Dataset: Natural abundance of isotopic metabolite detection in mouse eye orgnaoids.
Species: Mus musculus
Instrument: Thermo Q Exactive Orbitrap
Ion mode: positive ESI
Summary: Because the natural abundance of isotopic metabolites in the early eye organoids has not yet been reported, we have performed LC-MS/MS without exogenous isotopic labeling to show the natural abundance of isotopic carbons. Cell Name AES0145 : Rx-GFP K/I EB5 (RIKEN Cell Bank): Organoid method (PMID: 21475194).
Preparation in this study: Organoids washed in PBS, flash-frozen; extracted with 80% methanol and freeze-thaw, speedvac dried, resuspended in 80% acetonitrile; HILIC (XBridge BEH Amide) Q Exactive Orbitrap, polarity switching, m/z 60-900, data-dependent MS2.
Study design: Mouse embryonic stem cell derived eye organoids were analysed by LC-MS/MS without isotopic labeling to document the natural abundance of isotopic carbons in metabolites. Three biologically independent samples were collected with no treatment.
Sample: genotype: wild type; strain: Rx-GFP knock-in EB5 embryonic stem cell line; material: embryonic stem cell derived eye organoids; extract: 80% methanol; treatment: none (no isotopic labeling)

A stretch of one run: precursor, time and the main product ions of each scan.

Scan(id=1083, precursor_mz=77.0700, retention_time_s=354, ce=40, msms={59.0598: 100, 60.0438: 71, 66.3820: 1, 71.0836: 1, 77.0701: 96})

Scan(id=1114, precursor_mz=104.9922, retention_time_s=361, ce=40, msms={51.9837: 30, 59.0686: 100, 78.9441: 28, 88.0658: 41})

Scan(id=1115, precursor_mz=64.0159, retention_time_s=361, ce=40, msms={53.1880: 100, 57.5218: 94, 57.9295: 95, 58.4336: 92, 61.1229: 100})

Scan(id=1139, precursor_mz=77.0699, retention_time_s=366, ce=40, msms={55.6439: 2, 57.6610: 2, 59.0598: 100, 59.1226: 2, 60.0437: 70, 73.7384: 2, 77.0700: 84})

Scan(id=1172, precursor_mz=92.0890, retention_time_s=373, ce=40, msms={57.0523: 89, 61.0434: 7, 74.0785: 72, 75.0626: 100, 92.0892: 61})

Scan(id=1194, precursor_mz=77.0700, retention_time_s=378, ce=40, msms={59.0598: 100, 60.0438: 80, 77.0700: 85})

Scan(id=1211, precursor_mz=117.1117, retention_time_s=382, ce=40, msms={70.0652: 10, 71.0685: 35, 72.0807: 4, 74.0785: 85, 87.0818: 7, 89.0972: 12, 100.0852: 5, 101.0850: 14, 115.0960: 30, 117.1117: 100})

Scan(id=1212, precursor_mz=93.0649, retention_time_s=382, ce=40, msms={56.7285: 81, 60.8925: 74, 93.0651: 100})

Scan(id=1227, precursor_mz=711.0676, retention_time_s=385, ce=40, msms={71.0370: 17, 73.0340: 3, 88.0635: 31, 90.0606: 5, 105.0899: 2, 177.0433: 100, 179.0404: 65, 181.0376: 7, 283.0497: 3, 285.0465: 3})

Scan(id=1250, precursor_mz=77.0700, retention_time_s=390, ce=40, msms={50.5190: 2, 53.9902: 2, 57.1432: 2, 59.0598: 100, 60.0438: 84, 60.3024: 3, 60.4356: 3, 68.7658: 3, 72.4857: 3, 77.0700: 87})

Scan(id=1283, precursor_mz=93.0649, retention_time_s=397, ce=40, msms={57.7723: 83, 63.2585: 71, 72.7585: 80, 80.8528: 81, 93.0647: 100})

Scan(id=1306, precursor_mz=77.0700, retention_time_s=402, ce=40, msms={59.0597: 100, 60.0437: 77, 63.9250: 2, 65.8152: 2, 66.9154: 2, 77.0700: 88})

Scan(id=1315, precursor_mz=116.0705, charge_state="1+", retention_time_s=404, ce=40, msms={70.0651: 100, 116.0706: 30})

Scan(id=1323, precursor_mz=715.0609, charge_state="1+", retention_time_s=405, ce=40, msms={71.0370: 15, 73.0340: 6, 88.0635: 28, 90.0606: 14, 177.0434: 58, 179.0404: 100, 181.0373: 38, 183.0352: 3, 285.0473: 3, 287.0441: 3})

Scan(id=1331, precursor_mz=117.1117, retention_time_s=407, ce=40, msms={70.0651: 8, 71.0685: 31, 72.0808: 4, 74.0785: 82, 87.0818: 7, 89.0974: 13, 100.0852: 4, 101.0848: 15, 115.0961: 29, 117.1117: 100})

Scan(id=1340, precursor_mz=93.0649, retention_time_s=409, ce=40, msms={53.4076: 38, 66.0370: 45, 67.0836: 40, 93.0650: 100})

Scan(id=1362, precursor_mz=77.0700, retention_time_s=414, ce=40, msms={51.0881: 3, 51.4880: 2, 58.4231: 2, 59.0597: 100, 60.0438: 70, 64.1835: 3, 66.1502: 2, 77.0701: 91})

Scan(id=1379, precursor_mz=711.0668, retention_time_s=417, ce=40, msms={71.0370: 17, 73.0340: 2, 88.0635: 30, 90.0606: 6, 105.0900: 3, 177.0434: 100, 179.0403: 66, 181.0374: 7, 283.0499: 3, 285.0464: 4})

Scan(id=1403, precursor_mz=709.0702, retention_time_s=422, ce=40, msms={71.0370: 13, 73.0340: 1, 88.0635: 22, 90.0605: 2, 105.0898: 2, 124.0402: 1, 177.0433: 100, 179.0404: 29, 283.0493: 4, 285.0471: 2})

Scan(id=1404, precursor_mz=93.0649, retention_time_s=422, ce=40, msms={62.3740: 25, 63.2065: 29, 72.2341: 26, 80.8031: 30, 90.8505: 30, 93.0649: 100})

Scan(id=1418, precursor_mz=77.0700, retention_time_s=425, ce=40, msms={54.8768: 2, 56.9232: 2, 59.0597: 100, 60.0438: 71, 64.5025: 3, 67.7140: 2, 77.0700: 89})

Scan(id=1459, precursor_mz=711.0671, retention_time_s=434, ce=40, msms={71.0371: 20, 73.0340: 3, 88.0636: 30, 90.0605: 7, 105.0897: 3, 177.0434: 100, 179.0404: 70, 181.0371: 7, 283.0500: 2, 285.0467: 4})

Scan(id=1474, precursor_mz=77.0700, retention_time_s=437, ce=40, msms={53.4441: 3, 59.0598: 100, 60.0437: 68, 63.7247: 2, 64.4469: 2, 77.0700: 78})

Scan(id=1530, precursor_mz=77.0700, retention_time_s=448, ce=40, msms={59.0598: 100, 60.0438: 76, 65.9797: 2, 74.4267: 2, 77.0701: 97})

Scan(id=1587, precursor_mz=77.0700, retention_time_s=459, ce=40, msms={59.0598: 100, 60.0438: 73, 62.2844: 2, 77.0701: 77})

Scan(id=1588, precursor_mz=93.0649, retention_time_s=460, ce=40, msms={93.0650: 100})

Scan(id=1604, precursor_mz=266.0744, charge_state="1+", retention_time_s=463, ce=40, msms={86.0600: 5, 91.0463: 3, 102.8496: 2, 112.0012: 3, 130.0653: 3, 136.0617: 100, 152.0565: 11, 178.9289: 3, 204.7644: 3, 210.0504: 8})

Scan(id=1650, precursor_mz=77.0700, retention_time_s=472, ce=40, msms={57.9576: 2, 59.0598: 100, 60.0438: 71, 60.7628: 2, 64.0133: 2, 70.4197: 2, 77.0700: 81})

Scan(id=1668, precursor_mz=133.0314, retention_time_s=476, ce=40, msms={61.0109: 3, 69.0699: 3, 70.0733: 10, 76.0806: 1, 86.0963: 23, 87.0263: 6, 87.0997: 100, 133.0318: 2})

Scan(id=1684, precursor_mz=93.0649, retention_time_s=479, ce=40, msms={58.2355: 39, 61.0924: 42, 65.3978: 44, 91.3122: 55, 93.0648: 100})

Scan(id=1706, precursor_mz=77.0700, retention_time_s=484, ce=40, msms={59.0598: 100, 60.0437: 75, 65.1638: 2, 66.3020: 2, 69.8632: 3, 70.4585: 2, 77.0700: 95})

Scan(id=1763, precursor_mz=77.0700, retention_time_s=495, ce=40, msms={53.5388: 2, 57.4849: 2, 59.0598: 100, 60.0438: 69, 64.2184: 2, 65.2113: 2, 75.1828: 2, 77.0700: 83})

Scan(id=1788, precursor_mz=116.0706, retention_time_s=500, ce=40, msms={70.0651: 100, 116.0705: 27})

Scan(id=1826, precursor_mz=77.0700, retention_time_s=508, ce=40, msms={54.8839: 3, 57.4012: 2, 58.9261: 2, 59.0598: 99, 60.0438: 71, 64.4581: 3, 67.6620: 3, 77.0701: 100})

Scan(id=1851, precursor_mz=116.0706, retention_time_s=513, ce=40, msms={70.0651: 100, 116.0705: 28})

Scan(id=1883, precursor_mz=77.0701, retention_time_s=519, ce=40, msms={58.3367: 2, 59.0598: 100, 60.0438: 88, 60.4063: 2, 64.1339: 2, 77.0700: 87})

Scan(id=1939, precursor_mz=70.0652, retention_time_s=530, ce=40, msms={68.0496: 2, 70.0651: 100})

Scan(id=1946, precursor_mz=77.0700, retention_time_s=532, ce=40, msms={55.7527: 2, 56.8459: 2, 58.4914: 2, 59.0598: 100, 60.0438: 77, 65.1185: 2, 65.3708: 2, 77.0700: 92})

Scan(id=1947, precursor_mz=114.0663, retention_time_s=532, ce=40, msms={86.0712: 12, 114.0661: 100})

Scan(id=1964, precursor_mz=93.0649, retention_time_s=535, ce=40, msms={55.6576: 28, 61.6603: 30, 74.2502: 37, 78.0765: 39, 86.5506: 31, 93.0649: 100})

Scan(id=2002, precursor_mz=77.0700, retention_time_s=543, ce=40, msms={53.6516: 2, 59.0598: 100, 60.0438: 71, 77.0701: 85})

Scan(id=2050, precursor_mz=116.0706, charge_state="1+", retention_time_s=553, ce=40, msms={70.0652: 100, 116.0706: 30})

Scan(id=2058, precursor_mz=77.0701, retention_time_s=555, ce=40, msms={50.5942: 2, 51.6845: 2, 51.8689: 2, 59.0598: 100, 60.0438: 73, 65.9504: 2, 73.5775: 2, 77.0700: 82})

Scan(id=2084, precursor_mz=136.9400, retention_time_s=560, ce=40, msms={56.1333: 74, 77.6374: 100, 80.7838: 88, 83.9171: 99, 104.2758: 95})

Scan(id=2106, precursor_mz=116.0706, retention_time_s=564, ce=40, msms={70.0652: 100, 116.0706: 28})

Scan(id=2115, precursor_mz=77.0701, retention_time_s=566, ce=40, msms={59.0597: 100, 60.0437: 76, 72.2070: 2, 77.0699: 90})

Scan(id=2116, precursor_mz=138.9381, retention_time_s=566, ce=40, msms={50.0540: 85, 73.0951: 100})

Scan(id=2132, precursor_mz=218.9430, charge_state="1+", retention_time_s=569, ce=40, msms={136.9400: 100, 183.1229: 15, 201.1334: 18, 201.1695: 95, 215.2470: 14})

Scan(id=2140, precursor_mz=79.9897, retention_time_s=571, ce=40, msms={54.9147: 89, 58.3323: 100, 75.7472: 97})

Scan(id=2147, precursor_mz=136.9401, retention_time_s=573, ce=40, msms={54.9011: 80, 58.1866: 89, 76.7045: 97, 83.8465: 96, 106.8399: 97, 112.2632: 100})

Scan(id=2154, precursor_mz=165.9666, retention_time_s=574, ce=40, msms={83.9983: 2, 99.9829: 2, 102.0093: 3, 103.0543: 2, 120.0807: 100, 125.0257: 5, 131.0489: 3, 143.0364: 3})

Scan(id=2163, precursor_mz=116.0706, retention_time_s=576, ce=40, msms={70.0652: 100, 116.0706: 28})

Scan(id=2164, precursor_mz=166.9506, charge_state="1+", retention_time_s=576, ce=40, msms={81.0447: 75, 121.0841: 100, 122.0714: 78, 139.0977: 89, 150.0915: 89})

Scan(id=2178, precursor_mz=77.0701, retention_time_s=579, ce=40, msms={54.3095: 2, 56.1906: 2, 58.3773: 2, 59.0598: 100, 60.0438: 79, 63.0832: 2, 77.0700: 88})

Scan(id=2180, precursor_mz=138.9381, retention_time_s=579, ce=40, msms={69.8941: 16, 81.0447: 100, 122.0707: 98})

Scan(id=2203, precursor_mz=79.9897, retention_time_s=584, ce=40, msms={57.1820: 79, 72.9950: 100})

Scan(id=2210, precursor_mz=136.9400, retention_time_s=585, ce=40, msms={50.1064: 77, 64.3475: 99, 79.2302: 84, 80.4186: 100, 84.9451: 94, 106.3217: 93, 109.4833: 99, 112.1280: 86, 127.6865: 96})

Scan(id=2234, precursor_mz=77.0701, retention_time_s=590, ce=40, msms={59.0598: 100, 60.0438: 76, 77.0701: 87})

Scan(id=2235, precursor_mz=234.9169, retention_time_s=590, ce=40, msms={62.7308: 12, 63.6371: 10, 72.4640: 12, 102.7123: 15, 136.9399: 100, 149.9478: 13})

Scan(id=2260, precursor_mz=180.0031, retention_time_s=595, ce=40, msms={75.9519: 35, 78.9558: 100, 135.9769: 80, 180.0033: 64})
